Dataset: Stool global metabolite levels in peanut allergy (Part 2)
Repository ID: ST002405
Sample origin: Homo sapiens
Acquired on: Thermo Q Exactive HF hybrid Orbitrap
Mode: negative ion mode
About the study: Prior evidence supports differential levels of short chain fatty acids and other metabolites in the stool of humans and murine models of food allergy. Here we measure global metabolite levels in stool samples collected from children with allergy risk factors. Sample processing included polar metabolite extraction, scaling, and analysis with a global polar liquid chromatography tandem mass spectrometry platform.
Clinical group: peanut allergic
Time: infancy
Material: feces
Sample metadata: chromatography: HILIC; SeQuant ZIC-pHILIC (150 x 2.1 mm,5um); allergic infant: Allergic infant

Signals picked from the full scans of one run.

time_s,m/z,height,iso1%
272,137.0237,5.7e4,-
272,114.0551,5.5e4,-
272,229.0712,5.4e4,-
272,123.0442,4.4e4,-
273,192.0497,2.6e5,-
273,93.0336,2.5e5,-
273,167.0343,1.2e5,-
273,322.1489,9.6e4,-
273,123.9009,6.9e4,-
273,607.3139,5.9e4,30
273,380.1348,5.6e4,-
273,124.0395,5.4e4,-
273,325.1401,4.9e4,-
275,159.0851,1.3e5,-
275,303.1530,1.2e5,32
275,87.0442,9.4e4,-
275,255.0446,8.9e4,-
275,94.0289,8.8e4,-
275,295.1109,8.5e4,-
275,331.1191,7.9e4,-
275,105.9350,7.4e4,-
275,250.1043,5.2e4,-
275,153.0549,5.2e4,-
276,123.9015,1.2e5,-
276,161.0449,1.2e5,-
276,129.0187,8.6e4,-
278,144.9748,2.4e5,-
278,101.3013,1.5e5,-
278,100.8191,1.4e5,-
278,101.0494,1.0e5,-
278,131.0343,9.6e4,-
278,115.0756,9.0e4,-
278,242.0824,7.1e4,-
278,90.0267,5.7e4,-
278,255.0507,5.3e4,-
279,117.0315,2.1e5,-
279,116.9338,8.1e4,-
279,111.0191,7.8e4,-
279,139.0225,7.1e4,-
279,129.0550,7.0e4,-
279,145.0499,6.9e4,-
279,166.0504,5.0e4,-
279,253.0499,4.7e4,-
280,245.0930,2.4e5,-
280,114.9355,1.9e5,-
280,153.0551,8.0e4,-
280,144.0449,6.9e4,-
280,237.0960,5.1e4,-
281,117.0774,2.3e5,-
281,103.0657,1.4e5,-
281,198.0771,1.2e5,11
281,96.9689,8.5e4,-
281,105.9351,8.3e4,-
281,196.4044,7.3e4,-
281,149.0602,6.7e4,-
283,381.2286,9.4e4,-
283,115.0393,7.9e4,-
283,119.0590,6.3e4,-
283,152.9853,5.3e4,-
283,486.2241,4.3e4,-
284,117.0322,2.4e5,-
284,241.0826,1.6e5,-
284,167.0347,9.4e4,-
284,208.0976,7.5e4,-
284,185.0449,7.4e4,-
284,190.0074,6.7e4,-
284,304.0784,6.6e4,-
284,142.0500,5.9e4,-
284,125.8987,4.5e4,-
284,115.0215,4.5e4,-
284,469.3172,4.5e4,-
284,257.0599,4.4e4,-
285,101.0775,3.5e5,-
285,90.9703,6.3e4,-
285,145.0400,4.8e4,-
285,209.0450,4.7e4,-
285,125.8996,4.7e4,-
285,290.1034,4.3e4,-
287,96.9685,7.0e4,-
287,198.0403,5.3e4,-
288,189.0301,3.0e5,-
288,152.1156,1.6e5,-
288,171.0656,6.4e4,-
288,142.0504,5.4e4,-
288,203.0555,5.0e4,-
289,173.0450,2.3e5,-
289,152.0479,1.6e5,-
289,120.0196,1.1e5,-
289,130.0866,7.8e4,-
289,145.0501,6.9e4,-
289,129.0548,6.3e4,-
289,113.0232,6.0e4,-
289,152.9858,5.1e4,-
291,84.0080,3.4e5,-
291,87.0584,2.7e5,-
291,93.0336,1.7e5,-
291,280.1188,6.7e4,-
291,145.0401,6.7e4,-
291,221.0677,6.6e4,-
291,241.0715,6.0e4,-
